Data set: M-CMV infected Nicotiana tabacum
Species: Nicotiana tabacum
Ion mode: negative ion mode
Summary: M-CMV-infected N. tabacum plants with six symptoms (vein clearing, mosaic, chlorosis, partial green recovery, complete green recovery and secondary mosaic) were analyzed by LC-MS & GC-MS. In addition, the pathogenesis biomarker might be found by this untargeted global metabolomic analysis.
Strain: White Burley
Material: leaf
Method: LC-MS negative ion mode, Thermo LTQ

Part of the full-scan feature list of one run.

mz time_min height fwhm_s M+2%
359.1 1.42 9.8e2 5 -
439.2 1.42 9.5e2 2 -
240.1 1.42 7.9e2 2 -
401.0 1.42 6.5e2 2 -
234.9 1.43 3.5e3 2 -
437.1 1.43 2.2e3 1 -
280.3 1.43 1.2e3 1 -
258.1 1.43 5.8e2 2 -
462.2 1.43 5.0e2 5 -
421.1 1.43 3.4e3 2 -
293.2 1.43 1.9e3 4 -
382.2 1.44 2.7e3 1 24
210.1 1.44 1.8e3 2 -
387.1 1.44 7.5e2 2 -
371.1 1.44 5.7e2 3 -
285.2 1.45 1.8e3 2 -
343.3 1.45 9.4e2 5 -
460.2 1.45 6.4e2 2 -
433.2 1.46 1.5e3 3 -
271.2 1.46 6.5e2 5 -
206.1 1.47 1.1e3 3 -
665.0 1.47 8.6e2 4 -
352.9 1.48 1.8e3 3 -
305.2 1.48 1.6e3 2 -
176.0 1.48 1.4e3 3 -
258.1 1.48 1.2e3 2 -
325.1 1.48 9.0e2 2 -
515.3 1.48 2.1e3 4 16
317.1 1.48 5.5e2 5 -
302.2 1.49 9.6e2 2 -
142.0 1.50 1.9e3 3 -
335.2 1.50 1.5e3 2 -
293.2 1.50 1.3e3 3 -
257.2 1.50 9.4e2 8 -
314.4 1.50 6.3e2 2 -
245.0 1.51 1.8e3 3 -
239.0 1.51 1.5e3 3 -
296.1 1.52 5.6e2 3 -
267.1 1.53 1.5e3 3 -
96.2 1.53 1.3e3 7 -
367.1 1.53 1.1e3 3 -
383.3 1.53 7.1e2 5 -
268.2 1.53 5.5e2 2 -
90.3 1.53 4.0e3 12 -
250.1 1.53 2.5e3 2 -
382.2 1.55 1.7e3 2 -
372.1 1.55 1.6e3 2 -
343.1 1.55 1.5e3 3 -
389.0 1.55 5.4e2 3 -
359.1 1.55 5.3e2 4 -
727.3 1.56 1.3e3 3 18
222.2 1.56 1.2e3 7 -
302.2 1.56 6.3e2 3 -
363.1 1.56 5.5e2 4 -
419.0 1.57 2.4e3 2 -
469.1 1.57 1.1e3 3 -
432.0 1.57 8.4e2 3 -
238.2 1.57 7.8e2 3 -
423.1 1.57 7.3e2 3 -
407.2 1.57 7.2e2 4 -
485.1 1.57 5.0e2 2 -
249.1 1.58 1.7e3 5 -
250.9 1.59 3.2e3 3 -
634.1 1.59 1.5e3 3 -
827.2 1.59 8.2e2 2 -
82.5 1.59 7.2e2 5 -
972.7 1.59 5.3e2 2 -
316.9 1.59 5.2e2 5 -
355.1 1.59 2.3e3 2 -
299.1 1.59 1.6e3 2 -
332.0 1.59 1.5e3 2 -
268.3 1.59 1.4e3 2 -
192.1 1.59 1.4e3 3 -
327.1 1.59 8.4e2 3 -
488.0 1.59 8.4e2 2 -
317.3 1.59 7.0e2 8 -
490.1 1.59 6.6e2 3 -
300.2 1.59 6.2e2 4 -
634.6 1.59 5.4e2 3 -
269.0 1.60 5.0e3 2 -
170.0 1.60 4.5e3 2 -
181.0 1.60 1.7e3 3 -
206.1 1.60 1.5e3 3 -
437.1 1.60 1.4e3 3 -
427.8 1.60 1.3e3 2 -
305.2 1.60 9.6e2 8 -
326.0 1.60 6.9e2 3 -
175.1 1.61 3.4e3 2 -
217.1 1.61 2.6e3 2 -
377.1 1.61 2.2e3 2 -
194.1 1.61 7.9e2 7 -
416.0 1.61 5.1e2 4 -
421.2 1.62 1.7e3 2 -
373.0 1.62 1.2e3 2 -
335.1 1.62 1.1e3 2 -
290.2 1.63 1.1e3 2 -
380.2 1.63 8.9e2 2 -
325.1 1.63 1.6e3 2 -
263.2 1.64 2.0e3 3 -
337.2 1.64 1.0e3 2 -
110.1 1.64 8.1e2 7 -
231.1 1.65 2.1e3 3 -
291.1 1.65 9.5e2 2 -
132.2 1.66 3.0e3 3 -
356.0 1.66 8.6e2 2 -
420.3 1.66 5.3e2 5 -
309.1 1.67 4.4e3 2 -
154.1 1.67 1.2e3 3 -
267.1 1.67 1.0e3 3 -
417.3 1.67 5.8e2 3 -
505.2 1.67 5.6e2 2 -
436.9 1.67 5.1e2 2 -
266.0 1.68 1.5e3 2 -
228.1 1.68 1.4e3 3 -
377.1 1.68 8.0e2 5 -
989.2 1.68 7.2e2 4 -
391.1 1.68 5.0e2 12 -
430.2 1.68 3.9e3 2 -
236.1 1.68 1.4e3 4 -
369.2 1.69 3.7e3 2 -
301.0 1.69 2.0e3 2 -
361.2 1.69 6.7e2 3 -
364.2 1.69 6.4e2 4 -
304.2 1.69 6.0e2 6 -
529.2 1.70 1.2e3 2 -
433.2 1.70 1.1e3 2 -
384.2 1.70 9.8e2 2 -
251.0 1.71 1.8e3 6 -
373.2 1.71 1.5e3 2 -
367.1 1.71 1.4e3 5 -
272.2 1.71 8.6e2 3 -
368.1 1.71 8.0e2 3 -
376.1 1.71 6.1e2 3 -
366.0 1.71 5.6e2 2 -
260.4 1.71 5.5e2 8 -
201.1 1.72 4.6e3 2 -
328.1 1.72 4.5e3 3 -
355.0 1.72 2.9e3 2 -
251.2 1.72 1.3e3 4 -
393.1 1.72 1.0e3 3 -
419.2 1.72 9.7e2 3 -
278.5 1.72 6.5e2 4 -
146.0 1.73 5.4e3 33 -
351.1 1.73 1.5e3 3 -
190.1 1.73 1.3e3 3 -
246.1 1.73 1.1e3 2 -
448.3 1.73 6.5e2 2 -
243.1 1.74 2.6e3 2 -
352.2 1.74 1.1e3 4 -
160.2 1.74 8.3e2 8 -
187.1 1.74 5.4e3 3 -
230.9 1.74 3.3e3 2 -
217.1 1.74 1.7e3 3 -
429.4 1.74 1.1e3 3 -
657.2 1.74 1.1e3 2 -
333.2 1.74 8.7e2 3 -
425.2 1.74 6.5e2 6 -
372.1 1.75 5.6e3 2 -
178.2 1.75 3.1e3 4 -
317.5 1.75 5.4e2 4 -
174.4 1.75 5.2e2 8 -
132.2 1.76 2.5e3 4 -
385.1 1.76 1.9e3 2 -
337.2 1.76 1.2e3 2 -
403.2 1.76 1.0e3 2 -
483.2 1.76 7.2e2 2 -
383.0 1.76 5.4e2 4 -
343.1 1.77 3.2e3 2 -
339.1 1.77 2.7e3 2 -
447.2 1.77 1.8e3 2 -
673.3 1.77 5.2e2 8 -
233.1 1.78 2.3e3 3 -
431.3 1.78 9.8e2 3 -
417.2 1.79 1.3e3 3 -
369.2 1.79 8.8e2 3 -
335.1 1.79 8.7e2 3 -
296.5 1.79 5.9e2 4 -
370.1 1.79 8.6e2 2 -
287.1 1.80 1.8e3 3 -
262.2 1.80 1.4e3 3 -
258.2 1.80 1.0e3 4 -
361.2 1.80 8.4e2 2 -
314.2 1.80 6.0e2 4 -
317.2 1.81 2.6e3 3 -
389.1 1.81 8.5e2 5 -
291.1 1.81 7.6e2 3 -
336.0 1.83 6.8e2 3 -
429.2 1.84 9.3e2 4 -
132.2 1.85 2.1e3 5 -
379.1 1.85 5.9e2 4 -
381.2 1.85 1.3e3 2 -
387.2 1.85 9.1e2 4 -
155.1 1.86 2.2e3 3 -
311.1 1.86 2.2e3 2 -
329.2 1.86 1.3e3 4 -
236.3 1.86 1.3e3 3 -
295.2 1.86 1.1e3 3 -
377.1 1.86 7.7e2 2 -
285.0 1.87 1.4e3 4 -
504.2 1.88 4.5e3 2 -
433.1 1.88 2.4e3 2 15
304.0 1.88 1.2e3 4 -
509.2 1.88 7.1e2 3 -
345.1 1.89 1.7e3 5 -
400.2 1.89 6.2e2 7 -
303.1 1.89 5.4e2 12 -
96.2 1.90 1.3e3 10 -
403.1 1.90 9.3e2 4 -
346.1 1.91 7.0e2 4 -
452.3 1.91 6.4e2 3 -
296.2 1.91 6.1e2 8 -
230.0 1.91 2.7e3 2 -
342.2 1.91 2.6e3 2 -
244.1 1.91 2.3e3 2 -
385.2 1.91 1.8e3 2 -
383.3 1.91 1.7e3 2 -
344.1 1.91 1.4e3 2 -
384.2 1.91 1.4e3 2 -
279.1 1.91 1.3e3 2 -
452.2 1.91 1.2e3 3 -
359.2 1.91 1.2e3 2 -
315.1 1.91 1.1e3 4 -
257.1 1.91 1.1e3 4 -
539.5 1.91 9.5e2 2 -
382.2 1.91 9.2e2 2 -
540.6 1.91 8.9e2 1 -
386.3 1.91 8.3e2 2 -
365.2 1.91 7.5e2 3 -
347.3 1.91 7.4e2 3 -
451.2 1.91 6.1e2 2 -
307.2 1.92 4.7e3 2 -
256.2 1.92 3.0e3 3 -
231.1 1.92 2.3e3 2 -
254.4 1.92 2.1e3 19 -
218.0 1.92 1.9e3 2 -
217.0 1.92 1.4e3 2 -
240.1 1.92 1.4e3 2 -
343.1 1.92 1.3e3 2 -
229.1 1.92 1.2e3 3 -
259.2 1.92 1.2e3 2 -
289.1 1.92 1.1e3 2 -
228.2 1.92 1.1e3 3 -
358.2 1.92 1.1e3 3 -
357.1 1.92 9.9e2 2 -
317.2 1.92 8.9e2 4 -
274.2 1.92 8.8e2 2 -
713.5 1.92 8.5e2 3 -
537.5 1.92 8.0e2 2 -
356.2 1.92 7.1e2 4 -
538.5 1.92 6.9e2 2 -
332.3 1.92 6.3e2 4 -
366.3 1.92 6.0e2 3 -
415.2 1.92 5.3e2 11 -
553.3 1.92 5.1e2 2 -
215.1 1.93 8.1e2 4 -
306.1 1.93 5.0e2 7 -
270.2 1.94 2.9e3 2 -
245.1 1.94 2.0e3 3 -
398.5 1.94 2.0e3 2 -
176.2 1.94 1.3e3 3 -
275.2 1.94 1.0e3 2 -
323.2 1.94 9.9e2 2 -
333.3 1.94 7.9e2 5 -
235.1 1.94 7.8e2 3 -
421.0 1.94 7.7e2 1 -
449.2 1.94 6.2e2 2 -
222.0 1.94 2.3e3 4 -
236.1 1.94 2.0e3 3 -
551.3 1.94 1.5e3 3 -
369.1 1.94 1.3e3 2 -
387.3 1.94 1.1e3 2 -
210.1 1.94 1.1e3 4 -
248.1 1.94 1.1e3 3 -
403.3 1.94 1.0e3 2 -
243.1 1.95 2.9e3 3 -
247.1 1.95 1.2e3 3 -
258.2 1.95 1.0e3 6 -
550.9 1.95 9.9e2 4 -
326.1 1.95 8.0e2 2 -
351.2 1.95 6.4e2 3 -
457.4 1.95 6.2e2 4 -
445.1 1.96 1.0e3 3 -
437.3 1.96 5.6e2 3 -
515.3 1.97 1.5e3 2 -
419.2 1.97 1.5e3 2 -
335.1 1.97 9.3e2 4 -
327.1 1.98 3.8e3 2 30
331.1 1.98 7.6e2 2 -
411.2 1.98 5.2e2 6 -
266.1 1.99 2.1e3 2 -
265.2 1.99 1.3e3 4 -
267.1 1.99 7.0e2 3 -
312.2 1.99 5.4e2 3 -
399.2 2.00 2.6e3 2 -
504.3 2.00 1.8e3 2 -
379.2 2.00 5.3e2 5 -
160.2 2.00 9.8e2 13 -
506.4 2.00 6.7e2 3 -
431.1 2.00 6.0e2 4 -
377.2 2.00 5.4e2 4 -
324.2 2.01 1.4e3 4 -
481.3 2.01 1.2e3 3 -
401.1 2.01 8.9e2 6 -
482.2 2.01 6.7e2 3 -
398.2 2.01 6.0e2 4 -
275.2 2.02 9.2e2 2 -
359.3 2.02 5.6e2 6 -
436.3 2.03 1.6e3 3 -
345.1 2.03 1.1e3 3 -
403.1 2.03 9.2e2 3 -
387.1 2.03 8.1e2 2 -
586.4 2.03 7.2e2 2 -
251.1 2.04 1.1e3 8 -
252.1 2.05 3.0e3 2 -
287.1 2.05 8.9e2 4 -
352.2 2.05 8.6e2 3 -
140.1 2.05 5.2e2 72 -
489.2 2.05 5.2e2 4 -
504.3 2.05 1.9e3 2 -
382.2 2.06 1.2e3 3 -
156.2 2.06 8.0e2 7 -
407.2 2.06 7.5e2 5 -
453.9 2.06 6.7e2 4 -
350.9 2.06 5.1e2 3 -
449.3 2.07 2.3e3 2 -
224.1 2.07 1.1e3 3 -
319.4 2.07 6.7e2 11 -
379.1 2.07 6.1e2 2 -
90.2 2.08 3.7e3 20 -
491.3 2.08 6.2e2 5 -
294.1 2.09 2.5e3 2 -
411.1 2.09 1.2e3 3 -
236.2 2.10 1.1e3 6 -
506.2 2.10 6.9e2 4 -
339.2 2.10 5.4e2 4 -
341.1 2.11 7.4e2 6 -
359.2 2.11 6.3e2 4 -
182.1 2.11 3.2e3 3 -
592.2 2.11 2.1e3 2 -
289.2 2.11 1.9e3 2 -
337.2 2.11 1.3e3 3 -
96.2 2.12 1.2e3 14 -
132.3 2.13 3.7e3 15 -
401.2 2.13 1.0e3 2 -
452.2 2.13 9.8e2 3 -
453.2 2.13 6.3e2 5 -
480.2 2.13 5.8e2 2 -
595.3 2.14 5.0e2 2 -
349.1 2.15 1.3e3 2 -
272.1 2.15 1.2e3 3 -
189.1 2.15 9.8e2 5 -
288.2 2.15 9.6e2 3 -
231.1 2.15 2.2e3 2 -
529.4 2.15 1.8e3 2 -
266.0 2.15 1.6e3 4 -
331.2 2.15 1.4e3 2 -
895.4 2.15 6.8e2 4 -
280.1 2.15 6.7e2 4 -
237.2 2.15 6.0e2 3 -
253.3 2.16 4.7e3 3 -
455.3 2.16 3.6e3 2 -
258.2 2.16 3.3e3 2 -
191.1 2.16 3.1e3 4 -
292.1 2.16 3.1e3 2 -
248.1 2.16 2.3e3 3 -
859.4 2.16 2.2e3 1 -
201.2 2.16 2.2e3 5 -
246.1 2.16 1.9e3 2 -
222.2 2.16 1.7e3 3 -
202.2 2.16 1.4e3 4 -
244.2 2.16 1.4e3 3 -
481.1 2.16 1.3e3 3 -
446.4 2.16 1.0e3 3 -
355.2 2.16 8.4e2 2 -
395.3 2.16 8.4e2 3 -
381.3 2.16 7.1e2 3 -
479.3 2.16 6.8e2 4 -
354.3 2.16 6.5e2 4 -
299.2 2.16 5.7e2 7 -
516.4 2.16 5.5e2 2 -
621.6 2.16 5.3e2 2 -
647.5 2.17 5.5e3 2 -
624.2 2.17 4.2e3 2 -
414.4 2.17 3.0e3 2 -
302.1 2.17 2.5e3 2 -
879.4 2.17 1.9e3 2 -
446.2 2.17 1.5e3 4 -
230.1 2.17 1.5e3 3 -
663.5 2.17 1.5e3 3 -
382.2 2.17 1.3e3 2 -
271.1 2.17 1.3e3 4 -
457.2 2.17 1.1e3 2 -
262.2 2.17 1.1e3 3 -
662.3 2.17 9.3e2 2 -
321.3 2.17 9.2e2 4 -
477.3 2.17 8.5e2 3 -
878.7 2.17 8.2e2 3 -
240.1 2.17 7.9e2 2 -
683.3 2.17 7.6e2 2 -
470.4 2.17 6.7e2 6 -
